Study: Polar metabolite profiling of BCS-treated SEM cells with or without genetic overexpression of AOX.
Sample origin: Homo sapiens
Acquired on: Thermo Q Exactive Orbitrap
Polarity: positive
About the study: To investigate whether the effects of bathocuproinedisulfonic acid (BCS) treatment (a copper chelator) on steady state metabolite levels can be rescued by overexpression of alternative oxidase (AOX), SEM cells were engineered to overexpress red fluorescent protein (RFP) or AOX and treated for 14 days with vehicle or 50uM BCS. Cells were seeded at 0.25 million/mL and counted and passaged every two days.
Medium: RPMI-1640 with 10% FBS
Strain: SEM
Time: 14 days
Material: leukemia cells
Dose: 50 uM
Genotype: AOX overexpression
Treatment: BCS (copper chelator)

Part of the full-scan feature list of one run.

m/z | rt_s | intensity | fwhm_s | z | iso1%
158.153 | 556 | 4.3e5 | 15 | - | -
220.081 | 556 | 3.0e5 | 10 | - | -
375.051 | 556 | 2.9e5 | 31 | - | -
507.124 | 556 | 1.8e5 | 13 | - | -
542.067 | 556 | 1.8e5 | 9 | - | -
284.529 | 556 | 1.6e5 | 15 | - | -
372.544 | 556 | 1.6e5 | 13 | - | -
276.039 | 556 | 1.6e5 | 15 | - | -
588.083 | 556 | 1.5e5 | 22 | - | -
456.059 | 556 | 9.8e4 | 32 | - | -
152.016 | 556 | 9.7e4 | 18 | - | -
73.028 | 556 | 9.5e4 | 16 | - | -
410.071 | 558 | 4.7e5 | 21 | - | -
85.052 | 558 | 2.7e5 | 12 | - | -
847.125 | 558 | 2.6e5 | 9 | - | -
424.569 | 558 | 2.3e5 | 4 | - | -
178.122 | 558 | 2.2e5 | 10 | - | -
744.087 | 558 | 1.7e5 | 21 | - | -
368.047 | 558 | 1.6e5 | 18 | - | -
259.091 | 558 | 1.5e5 | 22 | - | -
377.036 | 558 | 1.2e5 | 16 | - | -
418.062 | 558 | 9.0e4 | 10 | - | -
186.076 | 558 | 8.0e4 | 15 | - | -
102.127 | 559 | 5.1e5 | 12 | - | -
73.789 | 559 | 4.5e5 | 10 | - | -
391.016 | 559 | 3.5e5 | 22 | - | -
200.068 | 559 | 2.2e5 | 10 | - | -
133.101 | 559 | 2.1e5 | 12 | - | -
112.039 | 559 | 2.0e5 | 25 | - | -
523.570 | 559 | 2.0e5 | 10 | - | -
190.118 | 559 | 1.9e5 | 9 | - | -
686.089 | 559 | 1.8e5 | 10 | - | -
73.788 | 559 | 1.2e5 | 12 | - | -
130.037 | 559 | 1.2e5 | 18 | - | -
207.047 | 559 | 1.1e5 | 34 | - | -
376.537 | 559 | 9.8e4 | 15 | - | -
284.028 | 561 | 6.1e5 | 21 | - | -
372.042 | 561 | 4.4e5 | 16 | - | -
321.091 | 561 | 3.1e5 | 12 | - | -
235.633 | 561 | 2.0e5 | 7 | - | -
431.560 | 561 | 2.0e5 | 7 | - | -
575.028 | 561 | 1.2e5 | 9 | - | -
154.049 | 561 | 1.2e5 | 34 | - | -
409.074 | 561 | 1.1e5 | 24 | - | -
338.093 | 561 | 9.8e4 | 18 | - | -
120.055 | 561 | 9.3e4 | 505 | - | -
115.050 | 561 | 8.8e4 | 19 | - | -
347.057 | 561 | 7.8e4 | 10 | - | -
567.050 | 562 | 3.7e5 | 34 | - | -
301.113 | 562 | 3.6e5 | 9 | - | -
157.060 | 562 | 3.1e5 | 10 | - | -
70.028 | 562 | 1.9e5 | 12 | - | -
98.023 | 562 | 1.5e5 | 6 | - | -
200.037 | 562 | 9.8e4 | 21 | - | -
127.050 | 562 | 7.9e4 | 12 | - | -
492.113 | 564 | 4.7e5 | 10 | - | -
551.072 | 564 | 4.7e5 | 22 | 1 | 32
155.042 | 564 | 3.5e5 | 15 | - | -
398.014 | 564 | 3.1e5 | 34 | - | -
365.103 | 564 | 2.5e5 | 13 | - | -
281.060 | 564 | 2.5e5 | 21 | - | -
317.077 | 564 | 2.3e5 | 10 | - | -
738.128 | 564 | 1.4e5 | 21 | - | -
339.101 | 564 | 1.2e5 | 15 | - | -
566.057 | 564 | 1.2e5 | 9 | - | -
415.026 | 564 | 1.1e5 | 13 | - | -
478.082 | 564 | 1.1e5 | 15 | - | -
245.076 | 564 | 1.1e5 | 18 | - | -
207.061 | 564 | 1.1e5 | 9 | - | -
289.054 | 564 | 9.7e4 | 7 | - | -
204.086 | 564 | 9.6e4 | 9 | - | -
319.061 | 564 | 8.5e4 | 7 | - | -
155.045 | 564 | 7.2e4 | 12 | - | -
72.044 | 564 | 6.1e4 | 18 | - | -
121.086 | 564 | 5.2e4 | 10 | - | -
743.084 | 565 | 6.2e5 | 24 | - | -
329.060 | 565 | 4.0e5 | 13 | - | -
90.091 | 565 | 3.8e5 | 21 | - | -
416.065 | 565 | 3.5e5 | 13 | - | -
742.087 | 565 | 2.9e5 | 12 | - | -
693.128 | 565 | 2.6e5 | 18 | - | -
292.971 | 565 | 1.1e5 | 32 | - | -
460.018 | 565 | 1.1e5 | 6 | - | -
268.102 | 565 | 1.0e5 | 44 | - | -
536.164 | 565 | 9.8e4 | 341 | - | -
160.060 | 565 | 9.3e4 | 16 | - | -
277.102 | 565 | 9.2e4 | 24 | - | -
217.081 | 565 | 8.8e4 | 37 | - | -
342.101 | 565 | 8.3e4 | 13 | - | -
333.245 | 565 | 7.3e4 | 12 | - | -
114.055 | 565 | 6.7e4 | 9 | - | -
332.923 | 565 | 6.4e4 | 9 | - | -
144.047 | 565 | 5.2e4 | 12 | - | -
337.092 | 567 | 6.3e5 | 38 | - | -
265.111 | 567 | 5.7e5 | 27 | - | -
473.117 | 567 | 5.4e5 | 10 | 1 | 21
294.081 | 567 | 4.4e5 | 7 | - | -
188.055 | 567 | 4.1e5 | 9 | - | -
263.073 | 567 | 4.1e5 | 9 | - | -
250.091 | 567 | 3.7e5 | 12 | - | -
172.060 | 567 | 3.3e5 | 9 | - | -
461.015 | 567 | 3.2e5 | 10 | - | -
333.105 | 567 | 2.8e5 | 12 | - | -
239.065 | 567 | 2.6e5 | 10 | - | -
233.026 | 567 | 2.5e5 | 9 | - | -
417.043 | 567 | 2.4e5 | 7 | - | -
323.107 | 567 | 2.3e5 | 21 | - | -
303.081 | 567 | 2.3e5 | 9 | - | -
323.143 | 567 | 2.1e5 | 10 | - | -
276.070 | 567 | 2.0e5 | 21 | - | -
184.073 | 567 | 1.9e5 | 13 | - | -
274.103 | 567 | 1.8e5 | 53 | - | -
134.044 | 567 | 1.7e5 | 7 | - | -
258.053 | 567 | 1.5e5 | 40 | - | -
255.058 | 567 | 1.4e5 | 6 | - | -
296.096 | 567 | 1.4e5 | 12 | - | -
301.051 | 567 | 1.4e5 | 10 | - | -
415.078 | 567 | 1.3e5 | 9 | - | -
222.097 | 567 | 1.2e5 | 10 | - | -
450.103 | 567 | 1.1e5 | 6 | - | -
433.106 | 567 | 1.0e5 | 10 | - | -
182.027 | 567 | 9.2e4 | 16 | - | -
419.108 | 567 | 8.8e4 | 10 | - | -
392.061 | 567 | 7.0e4 | 13 | - | -
391.096 | 567 | 5.6e4 | 13 | - | -
212.052 | 568 | 6.1e5 | 6 | - | -
88.112 | 568 | 4.8e5 | 15 | - | -
96.044 | 568 | 2.4e5 | 15 | - | -
364.103 | 568 | 2.2e5 | 7 | - | -
178.071 | 568 | 1.4e5 | 10 | - | -
143.056 | 568 | 1.3e5 | 18 | - | -
240.107 | 568 | 1.2e5 | 16 | - | -
126.055 | 568 | 1.1e5 | 13 | - | -
333.111 | 568 | 1.1e5 | 13 | - | -
145.049 | 568 | 9.3e4 | 10 | - | -
304.112 | 568 | 9.1e4 | 9 | - | -
406.113 | 568 | 8.4e4 | 10 | - | -
136.039 | 568 | 6.5e4 | 21 | - | -
466.097 | 570 | 2.6e5 | 6 | - | -
666.128 | 570 | 2.0e5 | 10 | 1 | 25
269.099 | 570 | 1.7e5 | 16 | - | -
361.170 | 570 | 1.6e5 | 7 | - | -
460.072 | 570 | 5.2e4 | 9 | - | -
361.181 | 571 | 6.2e5 | 12 | 1 | 18
302.097 | 571 | 5.3e5 | 12 | - | -
508.108 | 571 | 4.5e5 | 12 | - | -
267.097 | 571 | 4.2e5 | 9 | - | -
101.059 | 571 | 2.3e5 | 10 | - | -
120.044 | 571 | 1.7e5 | 13 | - | -
122.071 | 571 | 1.0e5 | 28 | - | -
221.003 | 571 | 7.9e4 | 7 | - | -
507.112 | 571 | 7.9e4 | 10 | - | -
214.180 | 571 | 6.9e4 | 10 | - | -
141.091 | 571 | 6.0e4 | 19 | - | -
185.128 | 571 | 6.0e4 | 9 | - | -
155.070 | 571 | 4.7e4 | 7 | - | -
227.113 | 573 | 2.4e5 | 12 | - | -
199.169 | 573 | 8.1e4 | 21 | - | -
167.106 | 573 | 7.5e4 | 15 | - | -
269.210 | 573 | 6.2e4 | 12 | - | -
100.075 | 574 | 1.6e5 | 12 | - | -
377.048 | 574 | 8.8e4 | 10 | - | -
148.096 | 574 | 8.3e4 | 18 | - | -
222.112 | 574 | 8.1e4 | 13 | - | -
150.076 | 574 | 7.5e4 | 6 | - | -
290.268 | 574 | 7.5e4 | 15 | - | -
175.071 | 574 | 6.9e4 | 7 | - | -
255.008 | 574 | 6.8e4 | 7 | - | -
190.049 | 574 | 6.5e4 | 12 | - | -
172.096 | 574 | 5.8e4 | 9 | - | -
148.047 | 576 | 1.4e5 | 9 | - | -
79.043 | 576 | 1.4e5 | 16 | - | -
357.062 | 576 | 8.5e4 | 9 | - | -
374.043 | 576 | 8.2e4 | 6 | - | -
295.210 | 576 | 7.7e4 | 19 | - | -
169.086 | 576 | 7.2e4 | 19 | - | -
386.190 | 576 | 6.9e4 | 9 | - | -
138.091 | 576 | 6.5e4 | 13 | - | -
155.106 | 576 | 6.5e4 | 19 | - | -
170.117 | 576 | 5.1e4 | 6 | - | -
100.087 | 576 | 4.7e4 | 9 | - | -
146.165 | 577 | 5.6e5 | 22 | - | -
371.040 | 577 | 4.0e5 | 15 | - | -
113.107 | 577 | 3.2e5 | 643 | - | -
358.070 | 577 | 2.5e5 | 15 | - | -
192.024 | 577 | 2.4e5 | 10 | - | -
199.180 | 577 | 2.1e5 | 24 | - | -
205.190 | 577 | 1.7e5 | 89 | - | -
89.107 | 577 | 1.3e5 | 10 | - | -
187.180 | 577 | 1.1e5 | 34 | - | -
339.063 | 577 | 1.1e5 | 7 | - | -
145.097 | 577 | 9.8e4 | 16 | - | -
544.174 | 577 | 9.3e4 | 10 | - | -
665.161 | 577 | 7.9e4 | 9 | - | -
274.273 | 577 | 7.2e4 | 21 | - | -
177.090 | 577 | 7.1e4 | 9 | - | -
116.107 | 577 | 6.8e4 | 183 | - | -
159.112 | 577 | 5.9e4 | 12 | - | -
156.102 | 577 | 5.8e4 | 10 | - | -
502.108 | 577 | 5.5e4 | 6 | - | -
170.042 | 579 | 4.6e5 | 9 | - | -
537.040 | 579 | 4.2e5 | 16 | 1 | 17
317.081 | 579 | 4.0e5 | 9 | - | -
153.070 | 579 | 2.9e5 | 10 | - | -
479.129 | 579 | 2.7e5 | 7 | - | -
83.060 | 579 | 2.5e5 | 197 | - | -
129.138 | 579 | 2.2e5 | 24 | - | -
226.037 | 579 | 1.7e5 | 10 | - | -
194.084 | 579 | 1.6e5 | 13 | - | -
159.185 | 579 | 1.6e5 | 273 | - | -
244.165 | 579 | 1.6e5 | 31 | - | -
260.075 | 579 | 1.3e5 | 9 | - | -
177.159 | 579 | 1.2e5 | 28 | - | -
354.058 | 579 | 1.2e5 | 6 | - | -
75.031 | 579 | 1.1e5 | 6 | - | -
141.138 | 579 | 1.1e5 | 25 | - | -
610.177 | 579 | 9.4e4 | 49 | - | -
256.175 | 579 | 9.3e4 | 13 | - | -
480.111 | 579 | 8.7e4 | 7 | - | -
460.201 | 579 | 7.9e4 | 24 | - | -
170.092 | 579 | 7.2e4 | 12 | - | -
574.061 | 579 | 6.9e4 | 7 | - | -
174.997 | 579 | 6.9e4 | 9 | - | -
139.075 | 579 | 5.9e4 | 13 | - | -
532.438 | 579 | 5.2e4 | 16 | - | -
238.044 | 580 | 5.9e5 | 9 | - | -
158.154 | 580 | 3.6e5 | 164 | - | -
295.112 | 580 | 2.6e5 | 12 | - | -
89.055 | 580 | 1.8e5 | 12 | - | -
107.065 | 580 | 1.6e5 | 10 | - | -
227.102 | 580 | 1.6e5 | 12 | - | -
198.052 | 580 | 1.5e5 | 9 | - | -
245.112 | 580 | 1.3e5 | 7 | - | -
260.026 | 580 | 8.7e4 | 7 | - | -
135.060 | 580 | 7.8e4 | 7 | - | -
193.158 | 580 | 7.8e4 | 9 | - | -
70.065 | 580 | 7.2e4 | 30 | - | -
400.078 | 580 | 7.2e4 | 7 | - | -
157.133 | 580 | 6.7e4 | 19 | - | -
253.179 | 580 | 6.5e4 | 13 | - | -
559.019 | 580 | 5.7e4 | 9 | - | -
148.107 | 582 | 4.2e5 | 6 | - | -
148.068 | 582 | 3.9e5 | 13 | - | -
263.086 | 582 | 2.7e5 | 10 | - | -
148.011 | 582 | 2.5e5 | 12 | - | -
130.089 | 582 | 2.0e5 | 12 | - | -
98.983 | 582 | 1.7e5 | 6 | - | -
172.152 | 582 | 1.4e5 | 515 | - | -
130.009 | 582 | 1.3e5 | 12 | - | -
219.097 | 582 | 1.2e5 | 7 | - | -
272.171 | 582 | 1.2e5 | 19 | - | -
333.175 | 582 | 1.2e5 | 9 | - | -
333.058 | 582 | 1.1e5 | 10 | - | -
384.112 | 582 | 1.0e5 | 7 | - | -
237.169 | 582 | 9.2e4 | 56 | - | -
118.122 | 582 | 8.4e4 | 48 | - | -
178.023 | 582 | 6.4e4 | 7 | - | -
540.043 | 582 | 5.6e4 | 12 | - | -
172.071 | 583 | 1.1e5 | 7 | - | -
202.180 | 583 | 8.5e4 | 24 | - | -
134.117 | 583 | 7.2e4 | 7 | - | -
73.065 | 583 | 6.7e4 | 22 | - | -
680.471 | 583 | 5.2e4 | 19 | - | -
516.150 | 585 | 3.3e5 | 13 | - | -
538.134 | 585 | 3.3e5 | 9 | - | -
86.096 | 585 | 3.1e5 | 4 | - | -
157.170 | 585 | 9.4e4 | 28 | - | -
158.165 | 585 | 9.0e4 | 46 | - | -
199.144 | 585 | 8.9e4 | 9 | - | -
222.028 | 586 | 4.3e5 | 13 | - | -
361.088 | 586 | 2.5e5 | 9 | - | -
71.072 | 586 | 1.9e5 | 6 | - | -
184.101 | 586 | 1.8e5 | 19 | - | -
121.086 | 586 | 8.9e4 | 10 | - | -
395.158 | 588 | 6.3e5 | 12 | - | -
80.973 | 588 | 2.3e5 | 7 | - | -
166.062 | 588 | 1.4e5 | 7 | - | -
144.138 | 588 | 1.4e5 | 366 | - | -
419.080 | 588 | 1.0e5 | 7 | - | -
461.357 | 588 | 8.0e4 | 58 | - | -
123.080 | 588 | 6.6e4 | 21 | - | -
242.126 | 589 | 4.4e5 | 12 | - | -
582.207 | 589 | 4.1e5 | 9 | - | -
550.205 | 589 | 3.5e5 | 6 | - | -
104.107 | 589 | 3.2e5 | 7 | - | -
284.031 | 589 | 1.4e5 | 9 | - | -
353.121 | 589 | 1.3e5 | 9 | - | -
91.783 | 589 | 9.1e4 | 6 | - | -
121.044 | 589 | 9.0e4 | 10 | - | -
434.332 | 589 | 8.9e4 | 34 | - | -
181.122 | 589 | 8.3e4 | 18 | - | -
363.186 | 589 | 7.9e4 | 12 | - | -
304.247 | 589 | 7.8e4 | 31 | - | -
298.095 | 591 | 2.4e5 | 16 | - | -
88.039 | 591 | 2.1e5 | 9 | - | -
369.116 | 591 | 2.0e5 | 9 | - | -
143.154 | 591 | 1.4e5 | 30 | - | -
92.046 | 591 | 1.3e5 | 12 | - | -
192.138 | 591 | 1.2e5 | 337 | - | -
160.133 | 591 | 1.2e5 | 76 | - | -
425.042 | 591 | 1.2e5 | 19 | - | -
116.034 | 591 | 1.1e5 | 12 | - | -
401.137 | 592 | 2.2e5 | 18 | - | -
71.073 | 592 | 2.2e5 | 10 | - | -
270.147 | 592 | 1.7e5 | 28 | - | -
155.106 | 592 | 9.9e4 | 31 | - | -
893.172 | 592 | 9.4e4 | 6 | - | -
222.112 | 592 | 9.3e4 | 30 | - | -
396.161 | 592 | 8.7e4 | 12 | - | -
131.162 | 592 | 8.0e4 | 69 | - | -
166.026 | 592 | 7.0e4 | 21 | - | -
87.104 | 592 | 5.8e4 | 10 | - | -
710.110 | 593 | 5.5e5 | 10 | 1 | 34
263.049 | 593 | 3.3e5 | 18 | - | -
398.080 | 593 | 1.7e5 | 6 | - | -
186.052 | 593 | 1.6e5 | 12 | - | -
444.377 | 593 | 1.3e5 | 36 | - | -
445.975 | 593 | 1.0e5 | 13 | - | -
167.081 | 593 | 6.0e4 | 39 | - | -
127.050 | 593 | 6.0e4 | 9 | - | -
691.130 | 595 | 6.3e5 | 12 | 1 | 36
132.121 | 595 | 1.9e5 | 24 | - | -
184.043 | 595 | 1.7e5 | 12 | - | -
184.038 | 595 | 1.6e5 | 18 | - | -
76.458 | 595 | 1.4e5 | 7 | - | -
660.098 | 595 | 1.1e5 | 12 | - | -
244.164 | 595 | 7.2e4 | 7 | - | -
128.143 | 596 | 3.9e5 | 138 | - | -
272.999 | 596 | 1.1e5 | 9 | - | -
329.060 | 596 | 9.5e4 | 27 | - | -
115.094 | 596 | 9.0e4 | 45 | - | -
748.091 | 596 | 7.7e4 | 6 | - | -
380.165 | 596 | 6.9e4 | 13 | - | -
153.091 | 596 | 6.6e4 | 486 | - | -
204.043 | 596 | 6.2e4 | 7 | - | -
91.054 | 596 | 4.0e4 | 10 | - | -
345.104 | 598 | 1.6e5 | 9 | - | -
229.198 | 598 | 1.0e5 | 135 | - | -
187.180 | 598 | 9.5e4 | 393 | - | -
452.320 | 598 | 6.7e4 | 466 | - | -
269.210 | 598 | 6.5e4 | 32 | - | -
136.039 | 598 | 6.4e4 | 10 | - | -
306.074 | 599 | 4.7e5 | 10 | 1 | 14
321.052 | 599 | 3.8e5 | 12 | - | -
376.024 | 599 | 1.5e5 | 12 | - | -
80.973 | 599 | 1.4e5 | 4 | - | -
190.199 | 599 | 1.3e5 | 56 | - | -
336.138 | 599 | 1.3e5 | 12 | - | -
716.150 | 599 | 1.2e5 | 13 | - | -
172.071 | 599 | 1.1e5 | 19 | - | -
379.105 | 599 | 1.0e5 | 9 | - | -
202.180 | 599 | 1.0e5 | 478 | - | -
126.265 | 599 | 8.7e4 | 9 | - | -
340.987 | 599 | 7.9e4 | 7 | - | -
177.033 | 599 | 6.7e4 | 12 | - | -
80.049 | 599 | 6.5e4 | 42 | - | -
442.034 | 599 | 6.2e4 | 10 | - | -
352.319 | 599 | 5.3e4 | 9 | - | -
71.085 | 599 | 4.8e4 | 13 | - | -
475.093 | 601 | 4.9e5 | 13 | 1 | 19
196.060 | 601 | 2.9e5 | 16 | - | -
530.054 | 601 | 2.1e5 | 12 | - | -
491.088 | 601 | 1.3e5 | 12 | - | -
140.010 | 601 | 1.3e5 | 12 | - | -
203.175 | 601 | 8.0e4 | 62 | - | -
356.085 | 601 | 7.6e4 | 7 | - | -
212.164 | 601 | 7.6e4 | 27 | - | -
239.127 | 601 | 5.8e4 | 475 | - | -
478.098 | 601 | 5.5e4 | 12 | - | -
82.013 | 601 | 4.5e4 | 7 | - | -
416.051 | 601 | 4.4e4 | 7 | - | -
214.071 | 602 | 1.8e5 | 18 | - | -
543.025 | 602 | 1.4e5 | 15 | - | -
345.032 | 602 | 9.0e4 | 6 | - | -
271.103 | 602 | 8.1e4 | 12 | - | -
115.050 | 602 | 6.1e4 | 36 | - | -
142.086 | 602 | 5.6e4 | 13 | - | -
124.039 | 602 | 5.6e4 | 7 | - | -
134.081 | 602 | 5.5e4 | 7 | - | -
304.247 | 602 | 4.6e4 | 7 | - | -
195.003 | 604 | 2.8e5 | 9 | - | -
166.062 | 604 | 1.7e5 | 9 | - | -
448.045 | 604 | 1.6e5 | 12 | - | -
310.111 | 604 | 1.3e5 | 27 | - | -
378.066 | 604 | 1.2e5 | 15 | - | -
250.998 | 604 | 9.7e4 | 16 | - | -
649.089 | 604 | 9.7e4 | 12 | - | -
295.210 | 604 | 7.2e4 | 99 | - | -
150.127 | 604 | 7.0e4 | 155 | - | -
209.153 | 604 | 5.9e4 | 25 | - | -
172.096 | 604 | 5.5e4 | 471 | - | -
162.054 | 604 | 5.4e4 | 22 | - | -
158.117 | 604 | 4.9e4 | 248 | - | -
178.122 | 605 | 1.5e5 | 158 | - | -
721.500 | 605 | 1.3e5 | 33 | - | -
302.085 | 605 | 1.0e5 | 10 | - | -
460.201 | 605 | 8.7e4 | 44 | - | -
160.060 | 605 | 7.0e4 | 30 | - | -
166.080 | 605 | 6.9e4 | 10 | - | -
253.066 | 605 | 6.5e4 | 16 | - | -
